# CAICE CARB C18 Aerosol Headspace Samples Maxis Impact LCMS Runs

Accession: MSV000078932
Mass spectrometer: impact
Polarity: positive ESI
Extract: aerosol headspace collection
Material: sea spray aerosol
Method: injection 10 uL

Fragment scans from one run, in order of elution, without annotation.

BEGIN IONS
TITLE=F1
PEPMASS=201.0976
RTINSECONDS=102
97.059 12
98.061 9
98.974 100
100.953 16
101.015 10
116.983 13
119.065 12
121.967 10
122.943 11
131.056 9
132.067 11
134.959 10
140.005 9
140.961 10
141.094 10
145.073 10
157.976 15
159.093 18
160.093 14
173.080 9
173.963 10
184.097 9
END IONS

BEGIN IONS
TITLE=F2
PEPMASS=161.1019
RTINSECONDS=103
92.908 9
98.977 14
104.048 8
114.151 11
119.061 9
127.006 8
129.845 11
131.059 37
132.066 100
133.010 10
133.075 12
145.076 9
146.081 8
161.105 34
END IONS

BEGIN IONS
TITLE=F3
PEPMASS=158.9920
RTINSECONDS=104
64.892 8
92.051 8
98.973 16
107.066 5
119.057 8
131.061 59
132.068 100
133.075 9
133.961 7
END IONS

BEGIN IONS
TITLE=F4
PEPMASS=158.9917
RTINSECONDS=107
98.973 23
119.055 11
120.068 11
121.005 11
124.952 12
127.881 11
130.938 6
131.061 23
132.067 100
132.092 9
132.109 13
145.071 15
END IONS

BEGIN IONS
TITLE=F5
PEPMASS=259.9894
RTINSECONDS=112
64.090 12
81.090 8
98.974 100
115.949 8
128.956 9
132.957 9
140.007 9
156.995 10
157.080 8
158.994 10
160.002 9
160.098 8
161.017 8
161.043 9
165.049 9
175.967 9
177.008 15
185.011 9
185.031 8
195.039 8
200.017 8
211.060 9
END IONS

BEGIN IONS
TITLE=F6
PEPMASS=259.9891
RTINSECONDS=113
81.930 12
98.973 100
100.983 21
107.086 11
112.922 10
132.961 20
133.959 11
138.939 10
140.002 11
144.999 15
149.955 12
156.970 11
157.013 10
157.981 13
158.019 10
158.995 11
164.958 11
171.970 12
180.972 10
181.056 14
222.994 13
223.134 11
END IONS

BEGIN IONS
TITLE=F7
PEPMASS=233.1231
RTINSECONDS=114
114.948 31
131.061 16
132.957 32
142.952 20
145.076 19
150.967 12
158.081 12
159.092 23
159.954 12
160.099 56
161.096 13
172.101 25
173.065 12
173.105 12
187.049 12
187.122 41
188.129 18
191.085 14
191.973 23
200.098 14
215.117 100
216.120 33
END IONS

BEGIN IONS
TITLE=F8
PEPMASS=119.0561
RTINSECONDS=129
92.048 94
92.074 90
102.033 100
END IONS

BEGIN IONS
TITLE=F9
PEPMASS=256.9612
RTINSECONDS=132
98.973 40
116.926 14
116.983 12
131.072 12
131.950 42
132.958 100
142.956 33
149.959 20
150.094 12
150.968 23
154.978 13
155.974 26
158.942 14
158.998 20
160.937 12
173.959 21
177.011 22
191.971 36
195.021 22
196.924 13
199.126 13
200.937 19
END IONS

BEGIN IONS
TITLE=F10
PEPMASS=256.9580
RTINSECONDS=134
98.972 95
114.951 18
131.953 26
132.959 100
136.006 19
140.021 18
142.953 55
145.078 20
149.954 20
150.970 26
158.999 22
159.098 23
167.975 18
173.963 38
177.007 22
181.101 20
183.102 18
191.973 28
192.981 27
199.907 22
218.747 20
255.149 39
END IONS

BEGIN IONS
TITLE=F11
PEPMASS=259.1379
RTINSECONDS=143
98.973 100
105.069 8
107.082 9
117.991 10
119.066 14
132.953 24
133.947 10
140.000 8
149.989 9
155.981 13
158.998 13
169.015 8
170.110 8
171.038 8
174.982 10
180.969 9
197.110 11
216.966 10
222.113 9
240.992 10
241.133 16
243.143 9
END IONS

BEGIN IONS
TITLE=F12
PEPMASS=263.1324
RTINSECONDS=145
98.978 19
131.061 45
132.068 52
145.011 13
145.075 27
158.074 12
158.970 11
159.080 10
170.083 13
183.089 12
185.103 17
197.107 10
199.124 21
209.111 23
210.113 22
210.939 11
217.132 29
227.119 100
228.120 23
244.157 10
245.129 77
246.134 38
END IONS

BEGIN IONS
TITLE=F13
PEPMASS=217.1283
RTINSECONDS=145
98.942 13
98.974 24
102.877 14
112.952 12
114.946 43
129.049 15
132.072 23
132.957 100
133.960 19
142.953 66
146.081 15
150.968 24
159.094 35
163.030 13
167.084 13
171.090 28
173.108 21
191.970 13
199.122 37
201.107 19
203.154 14
217.131 13
END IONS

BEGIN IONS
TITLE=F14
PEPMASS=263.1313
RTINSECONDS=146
105.073 16
131.058 64
132.067 46
133.049 16
133.074 26
142.079 17
144.961 17
145.009 27
156.063 29
158.925 17
159.055 16
171.090 26
172.099 25
173.100 17
175.983 16
199.123 22
203.057 16
203.122 25
217.134 39
227.119 100
245.128 35
255.891 16
END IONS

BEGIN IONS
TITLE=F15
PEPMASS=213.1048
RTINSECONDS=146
106.037 9
111.987 11
112.949 10
114.948 30
116.924 16
130.959 34
130.979 16
131.951 18
132.957 100
142.956 46
149.960 34
150.968 25
155.973 10
158.079 8
158.940 8
159.959 10
160.040 12
173.961 8
173.984 10
191.974 9
198.112 8
209.976 8
END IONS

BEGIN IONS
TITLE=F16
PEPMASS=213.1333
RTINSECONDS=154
107.071 13
114.948 19
117.050 9
120.077 18
121.089 13
122.096 34
131.949 11
132.958 100
133.077 18
142.954 55
143.076 8
149.964 10
150.972 29
156.080 16
157.090 23
167.075 11
172.980 10
183.092 30
194.986 8
196.114 24
197.107 18
198.114 16
END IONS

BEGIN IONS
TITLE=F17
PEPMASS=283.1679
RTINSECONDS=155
104.052 9
109.108 10
131.001 7
131.060 100
131.950 16
132.059 10
133.106 8
137.060 8
149.966 17
155.001 8
157.018 7
158.972 9
163.060 8
169.033 7
173.106 8
185.015 7
192.873 10
197.051 8
216.998 9
219.009 8
265.017 9
281.150 8
END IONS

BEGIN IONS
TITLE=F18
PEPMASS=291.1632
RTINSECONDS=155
119.059 7
123.084 8
131.062 11
132.068 23
132.961 7
133.073 7
145.074 13
146.085 6
173.111 8
173.960 10
183.095 14
187.121 13
197.106 16
198.111 7
203.115 15
213.137 30
243.150 15
255.151 100
256.154 15
273.161 32
274.166 10
289.152 7
END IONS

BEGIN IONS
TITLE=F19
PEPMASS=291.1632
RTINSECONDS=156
123.080 24
131.059 15
132.068 32
133.073 26
145.076 45
146.081 12
172.099 14
183.093 36
185.107 18
187.121 11
197.107 15
203.117 34
213.139 51
214.143 13
215.118 11
237.135 12
243.154 12
255.150 100
256.151 24
273.158 55
274.161 12
289.155 12
END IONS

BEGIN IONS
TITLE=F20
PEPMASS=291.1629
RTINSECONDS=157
123.081 11
131.062 14
132.066 18
132.958 15
133.077 16
145.076 25
146.080 14
158.083 11
170.087 13
173.105 13
183.091 20
185.108 14
197.107 21
198.114 12
203.122 10
213.138 37
214.145 12
255.150 100
256.150 26
257.154 13
273.160 56
289.152 14
END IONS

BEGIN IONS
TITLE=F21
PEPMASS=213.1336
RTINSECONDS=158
100.937 10
103.068 7
114.947 54
115.051 8
116.926 21
119.053 8
120.081 8
122.096 10
130.965 9
131.950 10
132.958 100
142.954 42
143.947 7
148.977 10
149.958 11
150.969 19
158.939 11
159.974 9
183.085 7
184.097 7
196.117 11
208.089 8
END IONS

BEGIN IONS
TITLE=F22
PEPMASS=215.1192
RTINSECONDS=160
98.975 19
112.956 8
114.951 25
116.926 17
119.056 8
122.095 13
130.963 14
131.061 12
131.949 13
132.888 8
132.958 100
133.092 8
134.963 9
135.006 8
142.954 75
149.958 9
150.969 34
155.973 16
158.939 12
173.963 31
199.120 11
213.140 33
END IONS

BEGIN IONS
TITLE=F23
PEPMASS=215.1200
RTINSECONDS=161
98.974 15
107.070 7
112.953 7
114.946 33
115.954 8
116.922 8
129.968 7
130.962 14
131.060 10
131.949 29
132.069 11
132.958 100
133.081 11
140.957 11
142.953 53
149.960 18
150.969 30
158.939 9
171.093 16
173.963 10
199.120 8
213.137 17
END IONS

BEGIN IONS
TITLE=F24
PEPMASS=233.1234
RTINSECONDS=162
119.058 4
131.060 29
132.068 88
133.071 9
145.075 22
146.081 6
158.083 6
159.091 5
171.094 5
173.107 13
187.124 100
188.126 10
215.119 79
216.122 8
END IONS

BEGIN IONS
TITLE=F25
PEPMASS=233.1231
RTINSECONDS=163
131.061 29
132.068 97
132.960 5
133.073 12
135.057 4
145.076 39
146.081 13
158.083 7
159.092 8
171.091 8
172.097 5
173.107 18
187.124 100
188.124 23
215.119 80
216.122 12
END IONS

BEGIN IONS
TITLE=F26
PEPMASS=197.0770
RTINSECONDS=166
56.998 5
74.047 5
92.956 6
98.974 32
102.036 13
112.953 5
115.955 5
116.048 10
122.944 6
126.965 10
129.044 47
130.038 17
132.957 13
143.060 100
144.062 27
147.061 5
153.041 9
158.076 6
161.074 7
162.140 6
170.073 62
171.075 9
END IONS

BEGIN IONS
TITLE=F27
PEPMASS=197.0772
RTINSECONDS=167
60.950 5
98.973 23
102.032 23
108.089 5
116.050 7
116.973 6
120.046 14
120.151 6
123.081 5
129.044 46
129.078 6
130.041 26
131.038 7
131.065 5
132.959 5
134.956 6
143.060 100
144.066 12
159.987 5
161.075 10
170.072 83
171.073 11
END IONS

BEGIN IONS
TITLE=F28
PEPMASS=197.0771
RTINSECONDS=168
81.045 10
87.928 8
97.093 9
98.975 42
102.032 18
108.054 9
114.945 9
116.970 9
116.984 18
127.143 10
128.913 9
129.043 83
130.035 27
139.072 9
143.060 100
144.064 28
155.970 13
161.070 13
170.070 70
171.077 34
174.970 10
186.072 9
END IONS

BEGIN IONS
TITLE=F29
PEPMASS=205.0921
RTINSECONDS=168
92.046 6
98.018 5
104.991 8
117.039 5
121.969 6
122.863 6
128.050 5
129.044 6
131.059 36
132.068 23
132.881 5
133.076 63
134.080 12
144.093 8
145.076 100
146.080 54
159.092 39
161.070 7
163.016 8
172.056 7
187.085 22
188.090 6
END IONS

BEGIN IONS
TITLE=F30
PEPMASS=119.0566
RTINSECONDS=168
92.046 24
93.067 11
119.060 100
END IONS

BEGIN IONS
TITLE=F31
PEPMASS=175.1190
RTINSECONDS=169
119.060 5
131.060 28
132.069 100
133.071 8
145.076 14
END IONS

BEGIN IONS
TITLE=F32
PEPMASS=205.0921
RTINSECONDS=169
72.019 10
85.949 10
92.047 10
92.061 11
102.999 14
103.957 11
114.049 14
121.018 13
130.052 16
131.062 23
132.066 24
133.076 77
133.111 11
134.086 11
145.008 19
145.076 100
146.081 28
147.090 13
159.096 37
163.021 11
187.088 28
188.094 11
END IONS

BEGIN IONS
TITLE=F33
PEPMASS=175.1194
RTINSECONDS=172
119.060 5
131.060 31
132.069 100
133.071 11
145.077 11
END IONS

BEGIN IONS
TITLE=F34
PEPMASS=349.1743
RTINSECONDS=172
114.983 8
132.066 14
142.008 10
157.075 8
175.123 100
176.129 25
185.050 9
187.088 7
199.941 8
210.203 7
229.087 7
257.918 8
260.142 7
261.155 12
270.138 7
275.120 7
289.072 8
325.353 7
329.152 7
346.198 7
347.131 8
347.179 8
END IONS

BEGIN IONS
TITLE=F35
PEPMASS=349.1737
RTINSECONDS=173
135.001 65
142.012 71
175.122 75
177.988 100
180.101 76
188.983 79
191.943 75
195.053 86
199.131 75
201.098 74
212.026 67
213.128 75
213.991 67
215.127 79
227.060 81
237.056 68
251.939 69
254.081 72
269.187 79
294.148 71
331.166 68
347.153 97
END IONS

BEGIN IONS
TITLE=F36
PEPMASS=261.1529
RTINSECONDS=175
98.974 15
119.062 6
145.076 8
159.055 9
159.092 83
160.099 45
161.103 5
199.124 4
215.155 39
216.157 8
227.126 8
227.153 5
243.150 100
244.154 13
245.130 4
END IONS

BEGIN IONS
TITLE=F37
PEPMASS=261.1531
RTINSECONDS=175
98.975 11
119.060 6
132.068 4
145.077 7
146.077 4
159.054 7
159.092 100
160.099 60
161.102 6
173.107 6
185.107 4
215.155 43
216.157 9
217.161 4
227.121 5
243.150 74
244.153 15
245.126 4
END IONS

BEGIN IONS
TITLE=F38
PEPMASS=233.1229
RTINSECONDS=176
102.063 7
104.050 6
119.066 7
131.061 26
132.067 41
132.958 10
133.075 12
145.078 16
158.083 16
159.092 12
160.103 6
167.975 7
171.092 8
173.108 85
173.962 12
174.113 13
185.056 6
201.103 100
202.107 16
213.139 19
231.151 11
231.196 7
END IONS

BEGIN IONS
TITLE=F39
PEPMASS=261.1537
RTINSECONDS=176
98.975 56
102.966 10
131.060 13
132.066 23
145.076 21
153.090 9
159.000 10
159.059 10
159.091 100
160.099 88
161.101 14
169.075 8
173.108 16
183.095 12
203.117 11
215.156 35
216.157 13
241.131 8
242.144 9
243.150 92
245.125 9
259.147 17
END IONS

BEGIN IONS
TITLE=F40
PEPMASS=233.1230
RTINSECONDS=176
102.112 14
130.960 15
131.061 22
132.069 62
132.957 38
142.951 28
146.082 22
156.062 20
157.073 21
159.084 14
166.088 14
171.088 15
172.098 28
173.107 100
187.120 35
197.113 23
198.053 14
198.118 15
201.102 49
202.102 15
213.137 17
231.152 31
END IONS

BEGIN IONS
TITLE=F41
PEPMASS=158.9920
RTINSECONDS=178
63.919 9
92.048 18
98.974 21
99.066 14
102.035 32
105.059 12
118.048 10
119.062 10
120.044 22
121.047 12
127.120 9
130.043 17
130.065 12
131.010 13
131.059 100
132.067 56
134.083 18
143.061 72
144.069 15
157.065 10
END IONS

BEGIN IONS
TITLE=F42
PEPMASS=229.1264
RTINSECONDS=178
108.084 73
109.061 66
117.060 56
119.055 54
132.070 82
133.075 58
138.094 49
141.052 55
163.048 51
165.070 55
167.946 54
172.097 54
173.106 90
178.923 52
184.091 53
185.105 52
188.920 62
197.081 54
208.985 59
211.121 100
213.137 59
214.047 57
END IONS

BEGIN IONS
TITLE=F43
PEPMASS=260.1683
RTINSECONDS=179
98.973 32
100.972 7
116.986 6
131.061 11
132.068 35
133.073 7
145.076 16
146.085 10
147.083 5
158.088 5
158.994 6
159.088 5
173.114 9
174.118 8
177.009 7
183.088 5
187.121 5
215.155 34
216.160 6
241.134 5
243.150 100
244.153 19
END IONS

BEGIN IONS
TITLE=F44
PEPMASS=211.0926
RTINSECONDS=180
120.047 7
130.065 17
132.028 8
140.049 11
141.049 7
141.858 7
143.062 15
144.068 13
150.973 8
157.075 20
158.088 13
167.060 52
168.064 24
170.070 28
182.069 9
183.080 19
184.087 96
185.088 20
194.072 100
195.078 58
195.111 12
196.082 10
END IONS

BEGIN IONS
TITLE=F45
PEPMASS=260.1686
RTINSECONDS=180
98.975 45
116.984 13
123.082 14
131.060 45
132.068 26
133.076 19
145.074 60
158.996 12
159.092 26
171.089 20
175.089 12
177.007 12
187.124 54
199.129 11
201.139 14
213.143 10
215.156 37
216.158 13
241.132 39
243.149 100
244.155 20
245.157 12
END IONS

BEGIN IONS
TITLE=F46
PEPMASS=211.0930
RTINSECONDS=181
140.049 11
142.061 4
143.063 6
144.065 5
157.076 10
158.081 4
167.061 40
168.068 8
169.069 5
170.072 17
171.080 7
183.079 25
184.088 100
185.066 7
185.090 16
193.065 5
194.071 84
195.078 28
196.080 18
END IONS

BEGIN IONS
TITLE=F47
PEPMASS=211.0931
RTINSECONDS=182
92.047 4
115.054 5
140.051 10
157.074 13
158.076 4
167.062 40
168.067 12
170.072 17
171.077 8
182.070 9
183.080 22
184.087 100
185.089 10
194.072 70
195.080 25
196.078 5
END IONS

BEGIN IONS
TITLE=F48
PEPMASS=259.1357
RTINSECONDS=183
54.032 11
98.975 51
116.985 18
131.058 67
132.066 100
132.958 18
133.072 25
145.072 14
151.119 12
158.997 28
160.098 11
170.074 15
171.093 18
182.092 11
185.107 16
187.122 15
194.038 11
199.122 44
213.139 22
215.156 17
241.134 77
242.140 23
END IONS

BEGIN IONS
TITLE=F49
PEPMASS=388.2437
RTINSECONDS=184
56.929 11
101.891 9
123.085 8
133.085 100
134.090 8
177.115 23
178.114 10
182.044 8
187.079 8
199.130 9
201.042 10
239.158 10
241.016 8
244.008 8
244.085 9
263.947 9
264.083 9
283.179 18
310.901 9
327.203 9
371.226 15
372.160 8
END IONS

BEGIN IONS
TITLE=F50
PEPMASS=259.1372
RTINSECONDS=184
98.974 79
104.050 16
109.059 13
131.059 43
132.068 94
136.045 14
145.077 31
150.970 23
158.995 33
171.088 19
173.112 13
183.084 13
186.020 13
197.122 14
199.130 18
207.032 13
214.256 13
215.162 13
222.078 13
225.143 19
241.133 100
243.149 34
END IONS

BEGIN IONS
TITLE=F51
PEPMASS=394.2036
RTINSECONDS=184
142.950 60
145.076 65
149.021 63
158.009 57
164.098 65
167.143 61
181.055 72
214.964 62
223.092 58
229.111 56
234.958 62
255.049 56
268.930 56
269.070 66
279.147 61
288.014 63
300.981 57
313.212 60
331.983 63
334.215 57
334.935 65
392.197 100
END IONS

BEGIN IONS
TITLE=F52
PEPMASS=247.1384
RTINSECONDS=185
131.060 10
132.068 51
133.073 7
145.076 26
146.084 7
147.085 5
158.083 5
159.091 7
171.093 5
172.100 5
173.105 4
187.124 6
201.140 51
202.143 6
229.135 100
229.168 13
230.137 12
END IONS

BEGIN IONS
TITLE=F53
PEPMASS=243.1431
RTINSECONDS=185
98.974 51
103.052 11
105.071 11
132.071 24
137.102 13
140.006 11
145.076 100
146.081 17
153.095 11
158.995 12
159.093 19
169.072 13
173.106 18
174.112 11
177.005 17
183.096 12
184.105 11
186.935 12
201.136 36
225.134 12
227.154 11
229.138 29
END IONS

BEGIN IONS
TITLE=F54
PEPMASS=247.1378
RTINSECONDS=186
131.060 21
132.067 91
133.075 17
144.065 8
145.076 49
146.084 20
147.088 8
158.084 9
159.091 18
171.096 10
172.102 6
177.919 5
184.100 7
187.127 13
201.139 100
202.143 7
203.149 4
227.115 6
229.135 81
229.167 11
230.136 17
245.163 6
END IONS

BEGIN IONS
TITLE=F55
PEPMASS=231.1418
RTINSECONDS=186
65.065 12
113.960 11
116.929 11
119.060 46
120.062 11
131.059 23
132.089 12
132.955 15
133.072 12
135.061 12
142.959 14
145.076 58
157.081 13
158.943 12
169.076 27
172.099 11
175.095 11
184.098 24
192.973 12
197.113 12
213.139 100
214.141 25
END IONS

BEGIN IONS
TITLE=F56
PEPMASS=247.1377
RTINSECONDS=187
97.061 15
107.052 13
113.966 12
120.083 13
131.058 32
132.067 57
133.073 59
145.076 100
146.083 29
158.083 12
158.108 12
159.090 16
168.922 13
185.111 19
187.121 18
188.125 13
201.140 65
229.137 90
230.128 13
230.170 19
231.154 16
245.164 33
END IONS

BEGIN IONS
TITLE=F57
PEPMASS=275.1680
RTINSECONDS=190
119.060 8
131.946 7
132.067 8
132.958 18
145.076 21
146.085 8
159.092 59
160.100 39
161.071 14
161.098 14
173.960 13
191.971 13
199.123 7
215.154 40
229.170 30
230.174 7
242.160 8
243.145 6
256.142 7
257.166 100
258.169 27
259.165 6
END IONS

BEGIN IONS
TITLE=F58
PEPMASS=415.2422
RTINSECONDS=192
104.046 12
131.063 100
132.064 22
133.084 14
145.084 12
176.086 14
177.051 51
215.119 13
226.074 12
227.117 11
234.138 12
237.127 14
244.085 12
250.106 21
256.821 13
261.019 11
265.070 12
266.999 12
272.943 13
288.048 12
291.101 12
413.231 28
END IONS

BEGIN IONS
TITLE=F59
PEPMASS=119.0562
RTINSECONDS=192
92.050 100
95.928 74
96.094 67
102.911 35
END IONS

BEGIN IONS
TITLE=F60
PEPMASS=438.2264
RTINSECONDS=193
113.036 57
131.063 57
133.079 70
146.057 57
170.116 62
171.033 62
175.085 62
177.049 100
180.032 59
183.100 59
213.111 51
225.063 52
231.024 69
232.095 59
245.112 59
267.097 61
272.129 68
284.979 55
291.905 58
319.878 62
364.038 64
392.152 58
END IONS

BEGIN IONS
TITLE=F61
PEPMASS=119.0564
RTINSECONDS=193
92.045 10
119.059 100
END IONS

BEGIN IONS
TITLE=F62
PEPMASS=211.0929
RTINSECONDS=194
110.070 24
114.951 23
115.054 24
117.059 28
130.963 49
131.058 65
131.950 24
132.065 53
155.070 24
157.078 29
161.980 31
167.057 92
168.067 24
170.067 29
171.081 45
183.088 41
184.087 100
194.072 69
195.079 45
196.076 38
196.107 24
209.105 65
END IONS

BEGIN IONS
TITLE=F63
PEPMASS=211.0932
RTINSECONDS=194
105.057 9
112.947 9
120.038 10
127.956 11
130.962 15
131.060 31
132.956 13
142.064 10
143.062 11
148.968 15
157.074 25
160.113 10
167.058 44
168.070 22
170.076 30
182.074 11
183.083 21
184.087 100
185.088 14
194.074 35
195.076 20
209.107 13
END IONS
